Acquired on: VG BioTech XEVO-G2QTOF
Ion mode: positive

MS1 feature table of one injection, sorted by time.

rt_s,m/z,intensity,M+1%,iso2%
201,485.018,6.0e2,-,-
201,175.061,3.9e2,-,-
201,141.958,3.1e2,-,-
201,112.020,3.0e2,-,-
201,154.989,3.5e2,-,-
201,127.075,3.4e2,-,-
201,429.026,2.9e2,-,-
201,195.069,4.0e2,-,-
201,393.085,3.6e2,-,-
202,949.265,2.9e2,-,-
202,197.117,4.3e2,-,-
202,173.130,2.9e2,-,-
202,175.148,6.3e2,-,-
202,171.994,3.2e2,-,-
203,191.147,4.2e2,-,-
203,163.039,7.0e2,14,-
203,167.143,5.1e2,17,-
203,169.975,6.1e2,-,-
204,427.172,6.1e2,-,-
204,182.983,3.8e2,-,-
204,186.957,5.1e2,-,-
204,191.143,5.1e2,-,-
204,167.139,3.6e2,-,-
204,169.978,5.5e2,-,-
204,427.177,4.5e2,-,-
204,151.112,4.0e2,-,-
205,182.986,3.5e2,-,-
205,427.171,4.0e2,-,-
205,404.152,3.4e2,-,-
206,177.058,2.9e2,-,-
206,110.021,4.6e2,-,-
207,199.989,2.9e2,-,-
207,175.149,3.2e2,-,-
207,227.163,3.2e2,-,-
207,186.957,4.6e2,-,-
207,451.157,4.1e2,-,-
207,177.054,3.0e2,-,-
207,167.106,2.9e2,-,-
207,149.097,4.4e2,-,-
207,209.154,4.2e2,-,-
208,163.112,3.1e2,-,-
208,209.152,4.2e2,-,-
208,154.989,3.1e2,-,-
208,169.977,6.0e2,-,-
209,387.197,3.0e2,-,-
209,189.127,4.8e2,-,-
209,182.986,3.8e2,-,-
209,225.151,3.3e2,-,-
209,215.074,3.7e2,-,-
210,171.994,3.7e2,-,-
210,169.977,5.0e2,-,-
210,237.192,3.8e2,-,-
211,137.095,6.0e2,-,-
211,147.044,2.9e2,-,-
212,197.118,7.0e2,-,-
212,237.182,3.5e2,-,-
212,215.070,2.9e2,-,-
212,186.960,3.1e2,-,-
213,202.952,3.5e2,-,-
214,171.993,3.6e2,-,-
214,154.989,3.3e2,-,-
214,163.039,5.0e2,-,-
215,163.038,3.6e2,-,-
215,189.127,3.3e2,-,-
215,154.991,3.2e2,-,-
215,182.984,3.3e2,-,-
215,224.163,2.9e2,-,-
216,169.977,5.2e2,-,-
216,224.164,5.3e2,-,-
216,186.956,5.5e2,-,-
217,163.039,3.4e2,-,-
217,130.966,7.3e2,-,-
218,361.142,3.7e2,-,-
218,325.073,6.4e2,-,-
218,182.985,3.2e2,-,-
218,517.133,4.6e2,39,-
218,177.112,4.0e2,-,-
218,384.224,4.8e2,-,-
219,343.086,5.8e2,-,-
219,443.302,3.3e2,-,-
220,171.993,3.7e2,-,-
220,110.020,5.9e2,-,-
220,177.058,3.2e2,-,-
221,177.055,4.1e2,-,-
221,128.951,5.4e2,-,-
221,207.138,3.4e2,-,-
222,177.055,3.5e2,-,-
222,111.020,6.8e2,-,-
222,373.069,6.1e2,-,-
222,434.202,6.5e2,-,-
222,169.977,5.4e2,-,-
222,455.134,6.8e2,-,-
223,128.107,5.3e2,-,-
223,209.151,4.9e2,-,-
223,169.978,5.2e2,-,-
224,455.129,6.0e2,-,-
224,373.074,4.0e2,-,-
224,209.155,5.0e2,-,-
224,933.259,5.9e2,-,-
224,771.412,3.0e2,-,-
